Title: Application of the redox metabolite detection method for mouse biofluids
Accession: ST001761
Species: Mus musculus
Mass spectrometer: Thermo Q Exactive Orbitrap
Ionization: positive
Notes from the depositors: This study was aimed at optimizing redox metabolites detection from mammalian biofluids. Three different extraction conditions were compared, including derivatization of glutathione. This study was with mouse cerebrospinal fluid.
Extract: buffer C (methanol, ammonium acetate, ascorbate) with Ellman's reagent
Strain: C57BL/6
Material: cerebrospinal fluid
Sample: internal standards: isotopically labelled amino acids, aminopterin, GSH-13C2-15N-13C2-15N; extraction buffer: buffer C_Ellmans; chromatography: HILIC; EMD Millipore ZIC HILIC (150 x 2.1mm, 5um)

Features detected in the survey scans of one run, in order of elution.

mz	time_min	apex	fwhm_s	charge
439.220	16.07	1.8e4	12	-
103.131	16.07	1.7e4	23	-
125.038	16.10	2.8e4	18	-
421.000	16.10	2.3e4	15	-
154.948	16.10	2.2e4	12	-
417.238	16.10	2.1e4	24	-
164.128	16.10	1.9e4	30	-
278.268	16.10	1.8e4	26	-
200.128	16.10	1.7e4	36	-
101.071	16.12	2.3e4	20	-
400.856	16.12	2.0e4	20	-
175.131	16.12	1.7e4	21	-
118.123	16.12	1.6e4	11	-
87.044	16.15	1.7e4	26	-
99.055	16.15	1.6e4	21	-
203.143	16.17	2.3e4	335	-
512.415	16.17	1.9e4	30	-
166.064	16.20	2.2e4	166	-
760.218	16.20	1.9e4	44	-
155.154	16.20	1.8e4	23	-
121.101	16.20	1.8e4	17	-
336.310	16.25	1.9e4	18	-
332.005	16.27	3.3e4	91	-
172.097	16.27	2.9e4	223	-
181.122	16.27	2.6e4	315	-
277.179	16.27	2.2e4	48	-
476.198	16.27	2.1e4	26	-
155.990	16.27	2.0e4	15	-
435.300	16.27	1.8e4	11	-
300.201	16.27	1.8e4	30	-
468.389	16.27	1.7e4	33	-
100.039	16.30	2.2e4	95	-
157.086	16.30	2.1e4	121	-
335.906	16.32	2.1e4	27	-
201.160	16.32	2.0e4	75	-
412.850	16.32	2.0e4	23	-
254.175	16.32	1.9e4	11	-
201.112	16.32	1.7e4	18	-
159.065	16.35	2.2e4	75	-
156.149	16.38	3.8e4	139	-
160.181	16.38	3.0e4	56	-
438.840	16.38	2.8e4	33	-
413.884	16.38	2.5e4	26	-
191.128	16.38	2.1e4	95	-
499.204	16.38	2.1e4	27	-
213.185	16.38	2.0e4	48	-
136.076	16.38	1.8e4	21	-
223.096	16.38	1.7e4	24	-
374.062	16.40	3.6e4	41	-
232.042	16.40	2.0e4	39	-
166.144	16.40	1.9e4	36	-
405.299	16.40	1.8e4	12	-
304.936	16.40	1.8e4	17	-
184.133	16.40	1.6e4	17	-
240.096	16.43	1.9e4	15	-
142.948	16.45	2.2e4	26	-
129.102	16.45	2.1e4	17	-
200.201	16.45	2.0e4	84	-
154.050	16.45	1.9e4	45	-
115.075	16.48	2.7e4	286	-
180.044	16.48	2.5e4	23	-
362.208	16.48	1.7e4	24	-
185.092	16.50	2.0e4	41	-
187.133	16.50	2.0e4	110	-
326.146	16.50	1.8e4	41	-
125.038	16.53	2.9e4	18	-
194.154	16.53	2.7e4	151	-
98.096	16.53	2.4e4	148	-
182.024	16.53	2.0e4	39	-
91.054	16.53	1.9e4	14	-
89.107	16.53	1.9e4	21	-
144.102	16.53	1.7e4	18	-
247.226	16.55	1.9e4	35	-
154.948	16.55	1.8e4	26	-
116.002	16.58	1.7e4	50	-
227.200	16.58	1.7e4	14	-
195.088	16.58	1.6e4	18	-
125.038	16.63	3.2e4	41	-
190.050	16.63	2.4e4	187	-
155.990	16.63	2.2e4	11	-
170.165	16.63	2.1e4	23	-
312.227	16.63	1.9e4	14	-
539.163	16.63	1.6e4	11	-
100.039	16.65	2.0e4	14	-
154.123	16.68	2.1e4	24	-
129.091	16.68	2.1e4	48	-
215.973	16.68	1.7e4	14	-
126.055	16.70	3.9e4	178	-
98.984	16.70	3.7e4	57	-
442.938	16.70	2.3e4	26	-
453.902	16.70	1.7e4	30	-
240.096	16.70	1.7e4	33	-
138.055	16.73	3.6e4	101	-
182.009	16.73	2.2e4	26	-
480.233	16.73	2.2e4	27	-
456.916	16.73	2.1e4	29	-
163.112	16.73	2.1e4	44	-
417.238	16.73	2.0e4	24	-
686.199	16.73	2.0e4	54	-
476.198	16.73	1.7e4	14	-
222.112	16.75	2.6e4	116	-
121.101	16.75	2.1e4	158	-
96.044	16.75	1.6e4	9	-
481.956	16.78	3.1e4	48	-
143.118	16.78	2.8e4	51	-
516.979	16.78	2.5e4	24	-
187.180	16.78	2.1e4	9	-
656.875	16.78	2.0e4	27	-
137.096	16.80	2.3e4	56	-
150.121	16.80	1.7e4	47	-
480.922	16.83	2.3e4	41	-
126.091	16.83	2.3e4	65	-
156.102	16.83	2.2e4	175	-
112.095	16.83	2.0e4	91	-
129.066	16.83	2.0e4	41	-
173.117	16.83	1.9e4	44	-
424.362	16.83	1.7e4	15	-
496.900	16.85	2.9e4	36	-
418.961	16.85	2.3e4	24	-
112.039	16.85	2.2e4	56	-
169.170	16.85	1.9e4	18	-
190.050	16.85	1.9e4	41	-
300.201	16.85	1.8e4	27	-
273.253	16.85	1.7e4	15	-
462.925	16.88	8.2e4	38	-
305.268	16.88	2.1e4	35	-
156.077	16.88	2.0e4	14	-
444.331	16.88	2.0e4	48	-
512.415	16.88	1.8e4	17	-
489.397	16.88	1.8e4	11	-
137.060	16.88	1.6e4	20	-
497.934	16.90	4.1e4	39	-
198.112	16.90	3.4e4	381	-
254.175	16.90	2.5e4	51	-
288.195	16.90	1.9e4	20	-
616.883	16.90	1.7e4	14	-
475.952	16.93	3.1e4	39	-
164.930	16.93	2.0e4	41	-
611.927	16.93	1.6e4	20	-
314.146	16.95	1.9e4	11	-
408.272	16.95	1.9e4	29	-
211.096	16.95	1.7e4	8	-
204.087	16.98	2.5e4	38	-
460.268	16.98	2.4e4	12	-
166.064	16.98	2.2e4	27	-
137.025	16.98	1.7e4	9	-
262.143	16.98	1.6e4	8	-
208.133	17.00	2.1e4	30	-
158.081	17.00	1.6e4	27	-
142.134	17.03	2.0e4	14	-
84.044	17.03	1.8e4	21	-
188.129	17.05	2.6e4	152	-
340.915	17.08	2.1e4	32	-
99.055	17.08	1.9e4	26	-
129.091	17.08	1.9e4	112	-
488.300	17.08	1.9e4	71	-
144.043	17.08	1.7e4	14	-
580.322	17.10	4.3e4	149	-
143.081	17.10	2.6e4	155	-
230.139	17.10	2.4e4	33	-
285.200	17.10	2.2e4	86	-
140.107	17.10	2.1e4	220	-
159.065	17.10	1.9e4	33	-
133.101	17.10	1.8e4	32	-
400.883	17.10	1.7e4	32	-
415.917	17.10	1.6e4	15	-
137.071	17.10	1.6e4	18	-
96.081	17.13	2.9e4	56	-
170.165	17.13	2.3e4	21	-
139.087	17.13	1.9e4	29	-
151.075	17.13	1.9e4	48	-
88.112	17.13	1.8e4	29	-
376.899	17.13	1.7e4	15	-
327.077	17.15	2.3e4	51	-
75.093	17.18	2.2e4	119	-
269.004	17.18	2.0e4	15	-
326.146	17.18	1.6e4	29	-
280.983	17.20	5.4e4	192	-
74.098	17.20	3.9e4	14	-
400.856	17.20	2.3e4	27	-
232.042	17.20	2.2e4	27	-
218.895	17.20	2.1e4	18	-
359.922	17.20	2.1e4	104	-
126.066	17.20	1.9e4	21	-
256.933	17.20	1.8e4	9	-
170.925	17.20	1.7e4	23	-
219.971	17.20	1.7e4	14	-
337.940	17.23	2.6e4	173	-
164.136	17.23	2.1e4	87	-
142.948	17.23	2.0e4	29	-
417.238	17.23	1.9e4	29	-
168.138	17.26	3.0e4	116	-
685.201	17.26	2.5e4	74	-
539.163	17.26	2.3e4	83	-
453.902	17.26	1.7e4	59	-
126.128	17.28	2.0e4	166	-
158.118	17.31	2.9e4	286	-
352.971	17.31	2.0e4	60	-
98.984	17.33	3.7e4	36	-
163.071	17.33	2.2e4	60	-
84.044	17.33	1.6e4	12	-
139.018	17.36	9.5e4	30	-
124.041	17.36	2.8e4	78	-
413.884	17.36	2.1e4	75	-
174.112	17.36	2.1e4	47	-
159.065	17.38	2.7e4	72	-
88.112	17.38	2.5e4	51	-
79.021	17.38	2.0e4	77	-
251.978	17.41	3.1e4	68	-
117.102	17.41	1.9e4	60	-
226.097	17.43	2.8e4	113	-
125.038	17.43	2.4e4	27	-
203.993	17.43	1.7e4	9	-
375.937	17.46	5.9e4	210	-
452.880	17.46	3.0e4	139	-
155.990	17.46	2.7e4	130	-
185.092	17.46	2.2e4	21	-
136.076	17.46	1.8e4	81	-
156.077	17.46	1.7e4	18	-
159.100	17.46	1.7e4	12	-
257.967	17.48	6.8e4	190	-
375.925	17.48	2.2e4	158	-
460.268	17.48	1.8e4	24	-
195.138	17.51	2.0e4	24	-
269.004	17.53	1.8e4	26	-
143.081	17.58	2.1e4	77	-
127.050	17.58	2.0e4	65	-
140.959	17.58	1.9e4	47	-
204.087	17.58	1.8e4	20	-
155.081	17.58	1.6e4	30	-
352.921	17.61	3.8e4	103	-
124.076	17.61	1.7e4	27	-
309.226	17.61	1.6e4	15	-
390.877	17.63	2.4e4	27	-
227.200	17.63	1.8e4	39	-
476.394	17.63	1.8e4	26	-
116.002	17.63	1.7e4	33	-
213.185	17.66	1.8e4	60	-
233.967	17.68	9.1e4	145	-
274.994	17.68	8.9e4	137	-
221.017	17.68	3.7e4	134	-
346.981	17.68	3.4e4	113	-
200.201	17.68	1.9e4	21	-
180.102	17.68	1.9e4	115	-
177.112	17.68	1.8e4	47	-
261.946	17.68	1.7e4	15	-
96.044	17.68	1.7e4	14	-
142.948	17.68	1.6e4	21	-
499.204	17.68	1.6e4	9	-
137.071	17.71	2.1e4	92	-
239.128	17.71	2.0e4	41	-
251.070	17.71	1.9e4	107	-
129.066	17.71	1.6e4	15	-
181.939	17.73	3.3e4	47	-
125.038	17.73	2.6e4	17	-
163.112	17.73	1.8e4	87	-
468.388	17.73	1.7e4	21	-
223.980	17.73	1.6e4	24	-
100.039	17.76	2.4e4	92	-
221.074	17.76	1.9e4	65	-
89.107	17.76	1.7e4	21	-
200.128	17.76	1.7e4	6	-
311.944	17.78	5.4e4	169	-
139.087	17.78	1.9e4	11	-
277.957	17.78	1.9e4	30	-
256.933	17.81	2.0e4	42	-
165.091	17.81	2.0e4	17	-
288.195	17.81	2.0e4	44	-
280.162	17.81	1.9e4	35	-
164.136	17.81	1.9e4	26	-
155.982	17.81	1.8e4	41	-
169.170	17.81	1.7e4	20	-
222.965	17.83	1.8e4	36	-
256.983	17.86	4.0e4	134	-
275.978	17.86	1.6e4	54	-
187.096	17.88	1.8e4	24	-
195.088	17.88	1.8e4	15	-
440.874	17.88	1.6e4	23	-
129.066	17.91	2.0e4	20	-
173.117	17.91	2.0e4	54	-
126.091	17.91	1.8e4	24	-
132.102	17.93	3.1e4	71	-
350.326	17.93	2.0e4	56	-
526.431	17.96	2.2e4	62	-
300.201	17.96	1.6e4	12	-
152.071	17.98	2.1e4	59	-
116.053	17.98	1.9e4	42	-
200.172	17.98	1.7e4	32	-
351.937	18.01	9.1e4	183	-
74.098	18.03	3.5e4	8	-
400.882	18.03	2.8e4	63	-
234.148	18.03	2.1e4	51	-
312.899	18.03	2.0e4	30	-
131.107	18.03	2.0e4	59	-
166.064	18.03	1.9e4	17	-
309.227	18.03	1.7e4	14	-
98.984	18.06	3.9e4	56	-
125.038	18.06	2.7e4	66	-
164.128	18.06	2.3e4	83	-
212.164	18.06	2.1e4	88	-
476.198	18.06	1.8e4	26	-
137.025	18.06	1.7e4	29	-
414.005	18.08	6.9e4	39	-
112.095	18.08	2.1e4	65	-
239.128	18.08	2.0e4	18	-
482.404	18.08	2.0e4	59	-
277.957	18.08	1.8e4	8	-
424.363	18.08	1.6e4	9	-
204.087	18.08	1.6e4	20	-
154.050	18.11	2.6e4	112	-
254.175	18.11	2.2e4	35	-
230.139	18.11	1.8e4	32	-
142.948	18.11	1.8e4	30	-
405.299	18.11	1.6e4	15	-
250.994	18.14	2.9e4	128	-
223.980	18.14	1.9e4	33	-
156.077	18.14	1.9e4	30	-
240.096	18.14	1.6e4	42	-
165.087	18.16	5.5e4	6	-
118.050	18.16	2.9e4	229	-
112.039	18.16	2.5e4	83	-
359.921	18.16	2.4e4	75	-
237.169	18.16	1.8e4	8	-
380.241	18.16	1.6e4	21	-
116.071	18.19	1.8e4	39	-
219.971	18.19	1.6e4	17	-
146.081	18.19	1.6e4	9	-
125.060	18.21	1.9e4	32	-
140.959	18.21	1.7e4	33	-
144.102	18.24	1.9e4	27	-
338.894	18.24	1.7e4	14	-
74.098	18.26	4.8e4	26	-
183.138	18.26	2.5e4	112	-
488.357	18.26	2.3e4	69	-
182.024	18.26	2.2e4	57	-
150.091	18.26	1.7e4	15	-
418.893	18.29	2.5e4	163	-
180.087	18.29	1.6e4	15	-
174.001	18.31	6.8e4	142	-
102.013	18.31	3.7e4	166	-
126.055	18.31	3.3e4	21	-
127.087	18.31	3.0e4	262	-
448.290	18.31	2.4e4	74	-
98.096	18.31	2.4e4	62	-
117.139	18.31	2.3e4	97	-
290.268	18.31	2.3e4	14	-
412.850	18.31	2.3e4	36	-
526.431	18.31	2.0e4	23	-
195.088	18.31	1.7e4	14	-
417.238	18.31	1.6e4	38	-
200.201	18.34	1.9e4	24	-
360.863	18.34	1.7e4	14	-
250.086	18.34	1.7e4	9	-
686.199	18.36	1.9e4	75	-
335.906	18.39	2.0e4	33	-
274.944	18.41	1.0e5	202	-
273.960	18.41	9.5e4	178	-
106.086	18.41	2.7e4	327	-
193.159	18.41	1.7e4	20	-
87.044	18.41	1.6e4	11	-
300.923	18.44	3.2e4	77	-
215.973	18.44	2.3e4	100	-
550.217	18.44	2.1e4	122	-
145.019	18.44	1.8e4	29	-
165.091	18.46	2.0e4	39	-
187.180	18.46	1.9e4	77	-
223.096	18.46	1.8e4	39	-
239.128	18.46	1.8e4	33	-
244.932	18.46	1.7e4	59	-
457.157	18.49	3.1e4	103	-
129.102	18.49	2.7e4	26	-
237.169	18.49	2.4e4	56	-
126.091	18.49	2.1e4	59	-
195.138	18.49	1.8e4	21	-
227.200	18.49	1.7e4	6	-
139.018	18.51	8.0e4	48	-
211.200	18.51	3.4e4	226	-
185.184	18.51	3.3e4	161	-
247.226	18.51	2.0e4	14	-
188.941	18.51	1.8e4	8	-
180.003	18.51	1.8e4	60	-
127.050	18.51	1.7e4	11	-
375.902	18.54	2.9e4	104	-
154.123	18.54	1.8e4	20	-
144.043	18.54	1.7e4	15	-
444.331	18.54	1.6e4	9	-
179.990	18.56	2.7e4	169	-
297.925	18.56	2.2e4	81	-
151.075	18.56	2.0e4	81	-
334.873	18.59	2.8e4	75	-
440.874	18.59	2.1e4	41	-
185.092	18.59	2.0e4	30	-
240.930	18.59	1.9e4	18	-
213.185	18.59	1.9e4	14	-
144.102	18.59	1.6e4	39	-
458.846	18.59	1.6e4	12	-
173.117	18.61	2.1e4	12	-
294.206	18.61	2.0e4	36	-
196.967	18.64	4.5e4	106	-
127.112	18.64	2.9e4	146	-
